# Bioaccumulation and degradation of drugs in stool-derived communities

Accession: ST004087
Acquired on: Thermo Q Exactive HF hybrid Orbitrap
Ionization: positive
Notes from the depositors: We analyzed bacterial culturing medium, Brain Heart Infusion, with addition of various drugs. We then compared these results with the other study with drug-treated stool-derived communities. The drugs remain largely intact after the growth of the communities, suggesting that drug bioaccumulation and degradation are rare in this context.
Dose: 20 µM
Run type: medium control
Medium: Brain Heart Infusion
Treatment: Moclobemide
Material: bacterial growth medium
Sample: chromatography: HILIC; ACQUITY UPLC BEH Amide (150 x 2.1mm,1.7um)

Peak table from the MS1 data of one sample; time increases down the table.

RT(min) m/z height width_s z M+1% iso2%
2.84 458.225 2.3e6 3 - - -
2.84 131.129 1.9e6 2 - - -
2.84 212.139 1.7e6 2 - - -
2.84 364.154 1.6e6 2 - - -
2.84 198.053 1.5e6 2 - - -
2.84 447.227 1.4e6 2 2 45 -
2.84 415.194 1.3e6 2 - - -
2.84 408.234 1.2e6 2 - - -
2.84 365.219 8.0e5 4 - - -
2.84 374.204 6.5e5 3 - - -
2.84 228.171 6.4e5 3 - - -
2.84 290.209 5.8e5 3 - - -
2.84 254.150 5.7e5 2 - - -
2.84 99.304 5.1e5 2 - - -
2.84 264.169 4.8e5 3 - - -
2.84 395.745 4.5e5 2 - - -
2.84 99.305 4.1e5 2 - - -
2.85 326.182 4.6e6 3 1 16 -
2.85 170.092 3.6e6 2 - - -
2.85 454.303 3.1e6 2 1 21 -
2.85 274.212 3.0e6 2 - - -
2.85 713.420 2.1e6 2 1 48 -
2.85 227.655 1.9e6 3 - - -
2.85 343.234 1.6e6 4 - - -
2.85 511.251 1.5e6 3 - - -
2.85 211.108 1.4e6 2 - - -
2.85 533.267 8.9e5 2 2 54 -
2.85 385.220 7.5e5 2 - - -
2.85 164.129 6.9e5 2 - - -
2.85 649.864 6.0e5 6 2 79 -
2.85 460.234 5.9e5 2 - - -
2.85 137.610 5.4e5 2 - - -
2.85 272.124 4.7e5 2 - - -
2.85 272.197 4.6e5 4 - - -
2.85 189.123 4.5e5 5 - - -
2.85 418.193 4.1e5 5 - - -
2.85 340.223 3.8e5 2 - - -
2.85 283.122 3.2e5 2 - - -
2.86 334.161 4.3e6 2 1 14 -
2.86 290.135 4.2e6 2 1 14 -
2.86 252.108 3.8e6 5 1 11 -
2.86 644.307 3.6e6 2 1 36 -
2.86 341.218 3.0e6 2 1 13 -
2.86 723.365 2.1e6 3 3 160 -
2.86 315.166 1.9e6 2 - - -
2.86 213.171 1.4e6 2 - - -
2.86 319.150 1.3e6 2 - - -
2.86 519.293 1.3e6 2 1 32 -
2.86 351.203 1.2e6 3 - - -
2.86 507.269 8.2e5 2 - - -
2.86 157.134 8.0e5 2 - - -
2.86 131.333 6.7e5 2 - - -
2.86 427.230 6.0e5 4 - - -
2.86 264.108 5.5e5 9 - - -
2.86 251.653 5.3e5 2 - - -
2.86 131.336 4.7e5 2 - - -
2.86 757.375 4.7e5 3 - - -
2.86 506.246 3.3e5 2 - - -
2.86 463.204 2.4e6 2 1 20 29
2.86 387.187 2.0e6 2 - - -
2.86 234.097 2.0e6 5 1 12 -
2.86 348.071 1.8e6 2 - - -
2.86 443.218 1.5e6 2 2 63 -
2.86 450.257 1.4e6 3 - - -
2.86 502.299 1.4e6 2 - - -
2.86 365.105 1.4e6 2 - - -
2.86 278.135 1.3e6 3 - - -
2.86 428.214 1.1e6 4 - - -
2.86 662.333 1.1e6 2 - - -
2.86 358.172 1.0e6 2 - - -
2.86 288.228 9.7e5 2 - - -
2.86 287.117 8.9e5 2 - - -
2.86 679.684 7.7e5 3 3 166 -
2.86 434.224 6.1e5 3 - - -
2.86 372.188 6.1e5 5 - - -
2.86 303.174 5.7e5 2 - - -
2.86 669.357 5.4e5 2 - - -
2.86 458.297 5.3e5 4 - - -
2.86 529.334 5.1e5 2 - - -
2.86 373.183 4.9e5 5 - - -
2.86 332.146 4.9e5 4 - - -
2.86 268.166 4.5e5 4 - - -
2.86 596.377 4.2e5 2 - - -
2.86 452.250 4.2e5 4 - - -
2.86 404.232 3.4e5 3 - - -
2.86 513.314 3.2e5 2 - - -
2.87 416.214 2.6e6 2 1 19 -
2.87 428.262 2.5e6 2 1 17 -
2.87 442.748 2.5e6 2 2 40 -
2.87 600.299 2.5e6 2 - - -
2.87 418.266 1.7e6 3 - - -
2.87 724.315 1.5e6 2 1 39 -
2.87 559.272 9.8e5 2 1 43 -
2.87 381.213 8.8e5 3 - - -
2.87 403.182 8.8e5 4 - - -
2.87 174.160 7.1e5 3 - - -
2.87 485.235 7.0e5 3 - - -
2.87 318.130 6.9e5 5 - - -
2.87 352.726 6.6e5 2 - - -
2.87 488.283 6.5e5 3 - - -
2.87 214.634 6.4e5 3 - - -
2.87 369.729 5.8e5 2 - - -
2.87 325.113 5.8e5 2 - - -
2.87 423.223 5.0e5 4 - - -
2.87 223.075 4.2e5 4 - - -
2.87 241.129 3.8e5 2 - - -
2.88 414.271 3.4e6 2 1 20 -
2.88 405.198 3.4e6 3 1 15 -
2.88 661.331 3.4e6 2 3 91 -
2.88 398.204 1.2e6 2 - - -
2.88 267.101 1.1e6 2 - - -
2.88 409.220 9.3e5 4 - - -
2.88 300.166 8.0e5 2 - - -
2.88 626.387 6.6e5 3 - - -
2.88 662.666 6.3e5 2 - - -
2.88 278.676 4.3e5 2 - - -
2.88 103.123 3.8e5 2 - - -
2.88 369.250 4.7e6 2 1 18 -
2.88 357.250 4.0e6 2 1 18 -
2.88 179.128 3.7e6 2 - - -
2.88 185.128 3.6e6 3 2 20 -
2.88 375.224 3.4e6 3 1 16 -
2.88 443.743 3.2e6 2 2 48 -
2.88 375.235 2.8e6 3 1 18 -
2.88 373.245 2.8e6 3 - - -
2.88 360.687 2.7e6 2 2 40 -
2.88 294.167 2.2e6 2 - - -
2.88 187.126 1.8e6 2 - - -
2.88 400.256 1.6e6 2 - - -
2.88 111.559 1.2e6 2 - - -
2.88 435.208 1.2e6 2 - - -
2.88 617.651 1.1e6 3 3 130 -
2.88 444.282 1.0e6 4 - - -
2.88 384.188 1.0e6 4 - - -
2.88 589.283 9.7e5 2 - - -
2.88 198.087 9.7e5 3 - - -
2.88 147.587 9.6e5 3 - - -
2.88 111.562 9.2e5 2 - - -
2.88 422.736 6.7e5 1 - - -
2.88 421.193 6.4e5 2 - - -
2.88 224.623 5.8e5 2 - - -
2.88 318.203 5.7e5 3 - - -
2.88 68.546 5.5e5 2 - - -
2.88 432.282 5.1e5 3 - - -
2.88 325.043 4.8e5 2 - - -
2.88 313.697 4.6e5 2 - - -
2.88 515.319 4.4e5 3 - - -
2.88 586.283 3.9e5 2 - - -
2.88 217.118 3.4e5 2 - - -
2.89 549.303 4.0e6 2 1 30 -
2.89 679.353 3.9e6 2 1 34 -
2.89 331.209 3.6e6 2 1 17 -
2.89 422.250 2.4e6 2 1 21 -
2.89 402.246 2.3e6 3 1 19 -
2.89 345.177 1.8e6 2 - - -
2.89 416.262 1.7e6 3 1 17 -
2.89 388.255 1.5e6 6 - - -
2.89 383.204 1.4e6 3 - - -
2.89 425.725 1.3e6 2 - - -
2.89 546.240 1.2e6 2 1 29 -
2.89 504.249 1.0e6 2 - - -
2.89 412.219 9.9e5 2 - - -
2.89 413.763 8.5e5 2 - - -
2.89 489.231 8.1e5 4 - - -
2.89 318.677 8.0e5 2 - - -
2.89 455.225 7.8e5 4 - - -
2.89 521.276 7.4e5 2 - - -
2.89 349.190 6.7e5 2 - - -
2.89 61.545 6.4e5 2 - - -
2.89 250.166 6.4e5 3 - - -
2.89 474.267 6.1e5 5 - - -
2.89 729.030 5.7e5 2 - - -
2.89 224.139 5.5e5 3 - - -
2.89 172.121 5.1e5 4 - - -
2.89 460.276 5.1e5 3 - - -
2.89 612.372 5.1e5 2 - - -
2.89 548.293 4.9e5 2 - - -
2.89 229.155 4.8e5 2 - - -
2.89 499.299 4.8e5 3 - - -
2.89 295.096 4.8e5 2 - - -
2.89 247.178 4.6e5 3 - - -
2.89 61.546 4.6e5 3 - - -
2.89 608.296 4.2e5 2 - - -
2.89 297.192 3.4e5 2 - - -
2.89 280.165 3.2e5 3 - - -
2.90 205.082 3.9e6 4 1 8 -
2.90 338.182 3.8e6 2 1 15 -
2.90 189.135 3.3e6 2 - - -
2.90 348.140 2.4e6 2 - - -
2.90 180.087 2.3e6 2 - - -
2.90 275.155 1.9e6 2 2 30 -
2.90 374.240 1.7e6 7 - - -
2.90 490.215 1.2e6 3 - - -
2.90 312.167 1.2e6 2 - - -
2.90 188.139 9.9e5 2 - - -
2.90 462.219 9.2e5 2 - - -
2.90 225.123 8.5e5 2 - - -
2.90 476.161 8.0e5 2 - - -
2.90 802.446 7.7e5 4 - - -
2.90 386.204 7.3e5 2 - - -
2.90 522.266 6.7e5 3 - - -
2.90 363.201 6.2e5 2 - - -
2.90 547.291 5.4e5 2 - - -
2.90 275.135 5.3e5 3 - - -
2.90 257.161 5.1e5 3 - - -
2.90 370.172 4.9e5 3 - - -
2.90 700.326 4.0e5 2 - - -
2.90 265.195 3.9e5 4 - - -
2.90 432.258 3.8e5 4 - - -
2.90 346.209 3.8e5 4 - - -
2.90 490.287 3.6e5 3 - - -
2.90 621.818 3.6e5 4 2 104 -
2.90 437.214 3.5e5 2 - - -
2.90 328.106 3.7e6 2 - - -
2.90 163.071 2.9e6 3 - - -
2.90 646.662 2.8e6 3 3 109 -
2.90 259.140 2.8e6 4 1 15 -
2.90 373.172 2.5e6 2 - - -
2.90 382.686 2.4e6 2 2 41 -
2.90 74.024 2.3e6 2 - - -
2.90 201.087 1.8e6 2 - - -
2.90 631.275 1.3e6 2 1 41 -
2.90 368.697 8.4e5 2 - - -
2.90 545.256 8.2e5 2 - - -
2.90 485.772 7.9e5 2 2 45 -
2.90 323.145 7.0e5 3 - - -
2.90 406.182 6.8e5 2 - - -
2.90 187.071 6.6e5 3 - - -
2.90 489.277 6.2e5 2 - - -
2.90 523.225 5.6e5 2 - - -
2.90 339.140 5.0e5 2 - - -
2.90 401.178 4.2e5 2 - - -
2.90 132.066 3.9e5 2 - - -
2.90 240.097 3.9e5 3 - - -
2.90 383.166 3.8e5 2 - - -
2.90 70.029 3.8e5 2 - - -
2.90 377.166 3.6e5 4 - - -
2.91 178.071 3.5e6 2 - - -
2.91 310.176 3.4e6 2 1 18 -
2.91 204.098 2.5e6 2 - - -
2.91 405.711 9.5e5 2 2 48 -
2.91 208.082 8.5e5 2 - - -
2.91 222.097 6.3e5 2 - - -
2.91 304.652 5.3e5 4 - - -
2.91 191.066 4.9e5 2 - - -
2.91 350.156 4.5e5 2 - - -
2.91 449.188 4.1e5 2 - - -
2.91 306.689 4.0e5 2 - - -
2.91 336.691 4.0e5 2 - - -
2.91 581.815 4.0e5 2 - - -
2.92 295.114 4.1e6 2 1 10 -
2.92 282.118 3.3e6 2 - - -
2.92 324.059 3.1e6 2 - - -
2.92 250.092 2.3e6 2 - - -
2.92 133.584 2.1e6 2 - - -
2.92 220.082 1.9e6 2 - - -
2.92 274.103 1.8e6 2 - - -
2.92 192.087 1.5e6 2 - - -
2.92 238.092 1.5e6 2 - - -
2.92 112.051 1.2e6 2 - - -
2.92 561.252 1.1e6 4 1 26 -
2.92 408.209 1.0e6 2 - - -
2.92 292.103 1.0e6 2 - - -
2.92 411.161 8.3e5 2 - - -
2.92 378.151 7.8e5 2 - - -
2.92 283.153 7.8e5 2 - - -
2.92 556.299 7.2e5 3 2 67 -
2.92 306.130 7.2e5 4 - - -
2.92 249.145 6.6e5 3 - - -
2.92 389.215 6.6e5 5 - - -
2.92 264.119 6.4e5 2 - - -
2.92 388.183 6.0e5 3 - - -
2.92 279.119 5.6e5 2 - - -
2.92 324.184 5.3e5 2 - - -
2.92 590.298 5.0e5 2 2 108 -
2.92 546.288 5.0e5 2 - - -
2.92 317.145 4.5e5 4 - - -
2.92 392.166 4.5e5 2 - - -
2.92 276.119 4.7e6 2 - - -
2.92 253.130 3.7e6 2 1 15 -
2.92 143.105 3.6e6 2 - - -
2.92 305.145 3.5e6 2 - - -
2.92 303.203 3.2e6 3 1 14 -
2.92 262.103 2.6e6 2 - - -
2.92 403.230 1.9e6 8 - - -
2.92 161.129 1.8e6 3 - - -
2.92 646.323 1.6e6 2 - - -
2.92 259.093 1.5e6 2 - - -
2.92 231.098 1.3e6 4 - - -
2.92 309.129 1.0e6 2 - - -
2.92 381.711 1.0e6 2 2 45 -
2.92 253.085 7.7e5 2 - - -
2.92 435.172 7.1e5 2 - - -
2.92 347.156 6.9e5 7 - - -
2.92 344.200 6.7e5 2 - - -
2.92 389.167 6.0e5 3 - - -
2.92 277.656 5.4e5 2 - - -
2.92 353.156 5.1e5 2 - - -
2.92 172.108 5.0e5 2 - - -
2.92 143.607 4.8e5 2 - - -
2.92 279.198 4.8e5 3 - - -
2.92 445.277 4.4e5 3 - - -
2.92 324.167 4.2e5 2 - - -
2.92 390.920 3.8e5 2 - - -
2.92 666.662 3.8e5 2 - - -
2.92 197.092 3.6e5 2 - - -
2.92 460.251 3.5e5 4 - - -
2.93 364.065 3.4e6 2 - - -
2.93 136.590 2.7e6 2 - - -
2.93 285.203 2.2e6 2 - - -
2.93 361.220 1.3e6 2 - - -
2.93 313.175 1.1e6 2 - - -
2.93 436.240 9.7e5 2 - - -
2.93 361.208 9.4e5 3 - - -
2.93 404.251 8.7e5 4 - - -
2.93 334.180 7.1e5 2 - - -
2.93 446.735 5.9e5 2 - - -
2.93 395.204 4.4e5 2 - - -
2.93 195.123 3.5e5 2 - - -
2.93 264.648 3.2e5 2 - - -
2.94 272.172 3.8e6 4 1 14 -
2.94 476.199 3.2e6 2 1 23 -
2.94 234.108 3.1e6 4 - - -
2.94 157.074 3.0e6 2 - - -
2.94 446.261 2.9e6 2 1 18 -
2.94 221.077 1.1e6 2 - - -
2.94 589.310 1.1e6 3 2 78 -
2.94 261.119 1.0e6 2 - - -
2.94 251.192 1.0e6 2 - - -
2.94 95.061 9.9e5 2 - - -
2.94 93.045 9.6e5 2 - - -
2.94 695.674 9.1e5 2 3 139 -
2.94 83.061 8.8e5 2 - - -
2.94 400.718 8.4e5 2 - - -
2.94 290.207 8.4e5 3 - - -
2.94 152.057 7.9e5 2 - - -
2.94 204.087 3.8e5 2 - - -
2.94 130.097 3.4e6 1 - - -
2.94 260.172 1.4e6 2 - - -
2.94 315.203 1.1e6 3 - - -
2.94 193.082 1.0e6 2 - - -
2.94 416.262 1.0e6 2 - - -
2.94 408.234 8.0e5 6 - - -
2.94 440.238 6.7e5 2 - - -
2.94 256.153 4.5e5 2 - - -
2.94 111.056 3.4e5 6 - - -
2.95 158.093 3.0e6 3 - - -
2.95 457.277 2.7e6 3 1 18 -
2.95 257.197 1.9e6 3 - - -
2.95 400.231 1.7e6 2 - - -
2.95 675.331 1.6e6 2 - - -
2.95 675.283 1.6e6 2 - - -
2.95 336.140 1.4e6 3 - - -
2.95 252.134 1.3e6 3 - - -
2.95 582.302 1.2e6 3 2 67 -
2.95 112.087 1.0e6 2 - - -
2.95 181.157 8.7e5 2 - - -
2.95 241.130 8.3e5 3 - - -
2.95 414.246 8.0e5 2 - - -
2.95 275.179 7.0e5 2 - - -
2.95 329.193 6.5e5 4 - - -
2.95 388.231 6.3e5 3 - - -
2.95 265.239 5.7e5 5 - - -
2.95 533.293 5.6e5 4 - - -
2.95 207.627 5.1e5 3 - - -
2.95 575.307 4.5e5 2 - - -
2.95 421.186 4.3e5 2 - - -
2.96 174.135 1.3e6 2 - - -
2.96 174.472 1.0e6 1 - - -
2.96 258.187 7.0e5 4 - - -
2.96 438.736 5.5e5 2 - - -
2.96 114.103 4.7e5 2 - - -
2.96 67.055 4.2e5 2 - - -
2.96 504.266 4.1e5 3 - - -
2.96 138.137 2.5e6 2 - - -
2.96 293.218 2.3e6 2 - - -
2.96 372.224 2.2e6 2 - - -
2.96 263.087 2.0e6 3 - - -
2.96 317.193 1.4e6 3 - - -
2.96 360.224 1.3e6 5 - - -
2.96 112.076 1.3e6 2 - - -
2.96 669.352 1.2e6 2 2 64 -
2.96 322.708 1.1e6 3 - - -
2.96 315.713 1.0e6 2 - - -
2.96 611.305 7.9e5 3 - - -
2.96 335.156 7.3e5 3 - - -
2.97 490.215 3.3e6 2 1 22 -
2.97 577.246 1.9e6 2 1 32 -
2.97 313.187 1.8e6 2 - - -
2.97 131.083 9.8e5 2 - - -
2.97 191.066 9.6e5 2 - - -
2.97 301.187 8.7e5 2 - - -
2.97 92.131 8.1e5 2 - - -
2.97 102.092 7.5e5 2 - - -
2.97 321.172 4.9e5 2 - - -
2.97 345.213 4.7e5 4 - - -
2.97 111.092 4.0e5 3 - - -
2.98 430.241 4.0e6 2 1 19 22
2.98 257.234 3.3e6 3 1 17 -
2.98 247.658 3.2e6 3 - - -
